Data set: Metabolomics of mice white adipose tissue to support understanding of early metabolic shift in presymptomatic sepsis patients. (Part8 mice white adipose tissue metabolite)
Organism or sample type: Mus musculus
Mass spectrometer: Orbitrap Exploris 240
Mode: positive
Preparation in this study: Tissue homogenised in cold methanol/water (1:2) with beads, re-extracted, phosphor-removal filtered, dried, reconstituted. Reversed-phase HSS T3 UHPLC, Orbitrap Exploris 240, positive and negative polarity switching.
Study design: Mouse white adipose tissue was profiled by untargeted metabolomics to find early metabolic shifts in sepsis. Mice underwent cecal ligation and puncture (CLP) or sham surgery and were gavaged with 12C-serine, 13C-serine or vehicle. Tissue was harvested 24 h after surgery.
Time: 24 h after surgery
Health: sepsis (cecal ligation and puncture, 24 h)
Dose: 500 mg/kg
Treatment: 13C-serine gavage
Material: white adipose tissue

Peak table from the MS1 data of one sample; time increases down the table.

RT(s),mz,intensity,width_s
538,427.266,6.8e4,3
538,181.049,4.4e5,4
538,330.210,1.9e5,6
539,233.211,5.5e5,3
539,317.115,3.8e5,4
539,359.290,3.2e5,5
539,207.174,1.9e5,18
539,579.293,1.9e5,3
539,654.258,1.0e5,9
539,372.892,8.9e4,11
539,200.173,8.5e4,9
539,246.862,7.5e4,7
540,332.331,2.9e5,4
540,282.279,8.6e4,9
540,217.143,3.0e5,10
540,258.279,1.3e5,5
540,115.075,1.1e5,12
540,244.191,1.0e5,11
541,399.235,6.7e5,5
541,359.243,3.4e5,4
541,277.237,3.3e5,3
541,685.436,1.5e5,12
541,394.280,1.1e5,3
541,499.314,7.6e4,5
542,293.209,2.2e5,5
542,107.086,1.0e5,13
542,188.128,9.4e4,4
542,444.807,1.0e5,12
542,221.117,1.0e5,11
543,659.482,3.0e5,7
543,371.315,1.5e5,35
543,557.348,1.4e5,4
543,253.143,1.4e5,16
543,209.190,1.1e5,7
543,175.090,8.5e4,11
544,399.179,2.3e5,3
544,87.077,2.1e5,21
544,227.127,1.3e5,22
544,223.169,1.1e5,16
544,86.060,7.6e4,5
544,275.258,6.7e5,5
544,292.285,6.4e5,4
544,233.190,6.3e5,4
544,355.215,4.7e5,3
544,415.248,2.7e5,6
544,183.174,2.1e5,6
544,410.292,1.1e5,3
544,364.834,1.1e5,13
544,158.097,9.7e4,16
544,520.333,9.5e4,6
544,296.899,9.0e4,8
544,468.389,8.5e4,12
545,397.237,6.5e5,6
545,406.297,3.2e5,5
545,727.478,2.4e5,3
545,411.253,2.0e5,5
545,131.070,1.4e5,9
545,396.240,1.3e5,5
545,123.092,1.2e5,23
546,357.244,4.8e5,5
546,375.255,3.6e5,5
546,394.316,2.0e5,4
546,565.353,1.3e5,9
546,131.961,1.2e5,24
546,248.900,1.2e5,23
546,225.131,1.1e5,9
546,709.234,2.4e5,5
546,659.983,1.5e5,21
546,565.567,1.2e5,14
546,193.122,1.0e5,5
546,158.154,1.0e5,20
547,321.166,6.3e5,4
547,298.082,2.1e5,3
548,299.062,3.9e5,3
548,592.128,2.9e5,3
548,413.266,9.5e4,8
549,363.320,6.7e5,3
549,421.323,5.9e5,4
549,267.925,1.5e5,22
549,372.893,8.5e4,7
549,172.170,6.9e4,5
550,660.488,1.5e5,8
550,264.253,1.2e5,3
550,361.327,1.1e5,7
550,237.185,8.9e4,5
550,97.065,8.4e4,8
550,699.266,8.1e4,4
550,277.180,8.1e4,5
550,121.101,7.4e4,6
551,616.463,1.4e5,4
551,654.259,8.8e4,6
551,236.072,8.7e4,8
551,225.148,8.1e4,6
551,423.241,5.8e5,4
551,467.205,2.8e5,4
551,528.411,2.1e5,6
551,445.224,2.0e5,3
551,783.573,1.5e5,22
551,311.116,1.3e5,3
551,237.221,1.3e5,8
551,239.163,1.1e5,22
551,107.085,9.9e4,6
552,308.280,6.0e5,7
552,427.267,5.8e5,5
552,326.378,4.2e5,3
552,484.384,2.6e5,7
552,458.181,2.1e5,3
552,213.185,2.0e5,5
552,341.267,1.8e5,4
552,683.293,1.7e5,8
552,746.722,1.6e5,7
552,572.437,1.5e5,6
552,146.974,1.1e5,24
552,195.174,1.0e5,3
552,190.077,9.8e4,5
552,134.959,9.2e4,7
552,183.138,9.0e4,5
552,128.107,8.5e4,6
552,179.107,8.2e4,4
552,189.112,7.9e4,7
552,137.096,7.9e4,5
553,335.279,5.3e5,9
553,352.306,4.9e5,9
553,396.332,3.8e5,8
553,255.232,3.8e5,11
553,788.148,1.9e5,11
553,709.335,1.7e5,12
553,350.327,1.6e5,3
553,667.479,1.4e5,7
553,313.236,1.1e5,8
553,70.065,8.8e4,3
553,746.456,2.9e5,9
553,746.615,1.9e5,10
554,746.669,4.0e5,4
554,437.374,2.1e5,3
554,438.378,1.4e5,3
554,746.351,1.4e5,8
554,295.226,1.2e5,5
554,200.173,9.2e4,11
555,300.290,3.4e5,4
555,637.970,2.3e5,20
555,214.217,1.8e5,3
555,279.231,1.6e5,26
555,368.425,1.1e5,10
555,197.154,8.8e4,10
555,301.218,4.4e5,4
555,709.283,2.9e5,5
555,394.329,1.6e5,3
555,226.217,1.6e5,3
555,85.101,1.4e5,35
555,99.080,1.1e5,9
556,574.449,4.9e5,3
556,579.404,4.8e5,3
556,95.085,4.7e5,5
556,318.244,4.6e5,4
556,306.264,3.8e5,4
556,201.185,3.8e5,4
556,834.332,3.8e5,5
556,415.210,3.7e5,6
556,323.200,3.3e5,5
556,372.347,3.0e5,3
556,709.184,2.6e5,6
556,332.261,2.3e5,3
556,375.146,2.1e5,3
556,215.201,1.9e5,3
556,315.234,1.7e5,3
556,337.216,1.6e5,4
556,267.195,1.5e5,22
556,317.248,1.5e5,3
556,282.883,1.0e5,26
557,310.238,5.7e5,3
557,109.101,4.5e5,5
557,637.469,3.2e5,11
557,746.510,2.6e5,14
557,834.154,2.5e5,6
557,377.254,1.5e5,3
557,682.488,1.0e5,9
557,503.205,4.5e5,4
557,385.293,3.7e5,5
557,709.235,1.8e5,5
557,655.512,1.7e5,3
557,394.353,1.7e5,4
557,332.860,1.1e5,62
558,233.190,3.6e5,4
558,645.466,1.7e5,12
558,115.039,1.3e5,12
558,565.567,1.2e5,14
559,257.247,9.4e4,9
559,297.242,9.3e4,9
559,125.096,8.8e4,4
559,237.221,7.8e4,5
560,225.132,1.1e5,17
560,128.107,9.9e4,8
560,206.089,8.1e4,5
561,214.217,1.6e5,5
561,188.128,9.6e4,4
561,429.319,6.6e5,4
561,531.258,5.9e5,3
561,387.274,5.6e5,9
561,407.337,2.4e5,3
561,438.379,1.3e5,8
562,87.077,2.4e5,17
562,376.298,1.0e5,9
562,144.066,9.4e4,5
562,236.072,9.1e4,6
562,97.101,7.9e4,7
563,395.277,1.5e5,6
563,518.323,1.2e5,3
563,355.285,1.6e5,6
563,151.112,9.2e4,6
563,99.044,7.7e4,7
563,295.226,7.6e4,5
564,390.358,3.8e5,11
564,200.128,1.1e5,15
565,377.346,6.0e5,10
565,402.339,2.4e5,11
565,741.459,2.1e5,7
565,253.216,1.9e5,8
565,763.469,1.3e5,6
565,190.077,1.1e5,11
565,223.169,9.3e4,95
565,421.309,9.3e4,7
565,267.268,2.9e5,11
565,739.606,2.9e5,8
565,473.345,2.2e5,4
565,293.173,2.1e5,4
565,623.453,1.9e5,12
565,443.241,1.3e5,8
565,575.284,1.1e5,3
565,783.573,1.1e5,13
565,408.296,9.9e4,4
565,503.822,8.9e4,11
565,253.180,8.5e4,10
565,267.232,8.0e4,7
566,271.190,4.1e5,4
566,288.217,2.3e5,3
566,413.251,1.7e5,3
566,72.044,9.9e4,16
566,313.330,8.7e4,14
566,513.322,8.3e4,8
566,440.358,8.0e4,7
567,719.445,3.0e5,5
567,350.947,7.8e4,5
567,697.432,5.3e5,6
567,344.226,3.5e5,10
567,364.227,2.5e5,4
567,225.148,1.4e5,22
567,416.355,1.3e5,9
567,115.039,1.3e5,7
567,327.078,1.1e5,7
568,675.419,6.8e5,6
568,393.309,2.6e5,4
568,349.181,1.4e5,6
569,615.456,2.4e5,17
569,214.217,1.2e5,4
569,287.149,7.7e4,7
571,291.195,9.4e4,7
571,84.044,8.1e4,4
571,467.874,7.7e4,4
571,601.440,1.8e5,11
571,704.515,1.4e5,3
571,109.065,9.1e4,6
571,153.127,8.1e4,7
571,315.134,8.1e4,7
572,616.462,2.6e5,5
572,660.489,2.0e5,3
572,535.335,1.2e5,7
572,97.065,1.2e5,25
572,203.081,1.2e5,75
572,129.055,9.1e4,9
573,115.038,1.5e5,4
573,449.079,1.2e5,3
573,99.080,8.8e4,14
573,86.060,8.7e4,14
573,269.209,3.0e5,4
573,264.253,2.8e5,4
573,572.437,2.7e5,4
573,361.222,1.7e5,5
573,259.246,1.7e5,5
573,282.279,1.7e5,9
573,143.070,1.0e5,6
573,298.310,8.3e4,9
573,136.990,7.7e4,11
573,526.431,6.6e4,5
574,484.384,4.0e5,4
574,528.411,3.1e5,4
574,280.225,2.6e5,5
574,579.427,1.5e5,15
574,380.337,8.3e4,8
574,440.358,4.7e5,3
574,433.274,4.5e5,9
574,408.253,1.7e5,9
574,115.038,1.2e5,16
574,149.961,7.8e4,7
575,600.468,5.7e5,4
575,308.280,5.2e5,4
575,396.332,5.1e5,4
575,335.279,4.3e5,4
575,352.306,4.1e5,4
575,494.324,3.4e5,4
575,513.321,1.0e5,6
576,284.331,6.7e5,7
576,579.928,1.5e5,7
576,189.112,9.2e4,10
576,193.122,7.9e4,7
576,936.568,4.8e5,8
576,293.209,1.1e5,5
576,411.262,8.9e4,3
577,330.337,5.8e5,4
577,724.451,4.1e5,5
577,298.274,1.7e5,4
577,280.263,1.3e5,6
577,446.774,1.1e5,7
577,150.027,9.7e4,13
577,137.096,7.4e4,4
578,250.178,2.4e5,10
578,341.172,2.2e5,4
578,644.494,2.1e5,4
578,320.243,1.8e5,5
578,387.214,8.7e4,11
578,694.496,8.4e4,7
578,433.776,2.6e5,9
578,241.216,1.9e5,11
578,105.070,1.0e5,5
578,688.521,9.8e4,3
578,385.256,8.7e4,3
578,213.185,8.1e4,22
579,452.280,2.2e5,9
579,768.477,2.0e5,4
579,298.347,1.5e5,5
579,548.452,7.8e4,5
579,187.133,7.7e4,12
579,183.174,7.2e4,7
580,387.274,2.3e5,5
580,355.285,1.5e5,4
580,443.240,1.3e5,4
580,674.417,1.1e5,8
580,512.795,9.0e4,4
580,375.290,4.6e5,4
580,139.112,1.9e5,6
580,121.101,1.5e5,10
581,318.264,6.0e5,7
581,397.304,4.7e5,4
581,325.178,2.2e5,7
581,227.164,2.2e5,8
581,199.133,1.8e5,5
581,332.279,1.4e5,5
581,72.044,8.9e4,72
582,701.410,8.5e4,16
582,297.279,7.0e4,5
582,557.414,1.6e5,9
582,419.818,1.5e5,3
582,301.216,1.4e5,3
582,535.335,9.3e4,10
583,441.329,1.5e5,3
583,85.101,9.2e4,9
584,310.208,3.6e5,7
584,593.442,3.0e5,18
584,463.342,1.2e5,3
584,70.073,1.1e5,5
584,291.195,9.3e4,18
584,131.070,7.8e4,14
584,144.983,7.7e4,5
584,584.358,5.3e5,10
584,496.306,2.2e5,10
584,177.112,2.1e5,4
584,354.270,9.0e4,77
584,193.143,8.8e4,14
584,637.468,7.8e4,7
584,103.075,7.5e4,5
584,295.226,7.4e4,7
584,359.243,7.4e4,10
584,548.452,7.3e4,25
585,372.347,4.5e5,3
585,449.318,4.1e5,4
585,540.332,3.6e5,10
585,394.329,2.4e5,3
585,98.079,9.0e4,13
585,491.309,8.2e4,11
585,172.170,7.8e4,7
586,665.460,1.2e5,180
586,89.085,7.9e4,50
586,244.191,7.6e4,41
586,469.329,7.5e4,4
587,343.295,2.2e5,9
587,267.231,8.3e4,12
587,139.075,7.5e4,3
588,267.194,1.7e5,6
588,300.290,6.6e4,5
589,406.120,2.3e5,4
589,535.400,1.2e5,14
589,244.227,1.1e5,22
589,479.371,7.0e4,7
589,112.039,6.4e4,7
589,153.127,6.2e4,5
589,129.048,6.1e4,4
590,227.201,2.9e5,5
590,209.190,1.7e5,5
590,113.096,8.3e4,8
590,481.817,6.8e4,11
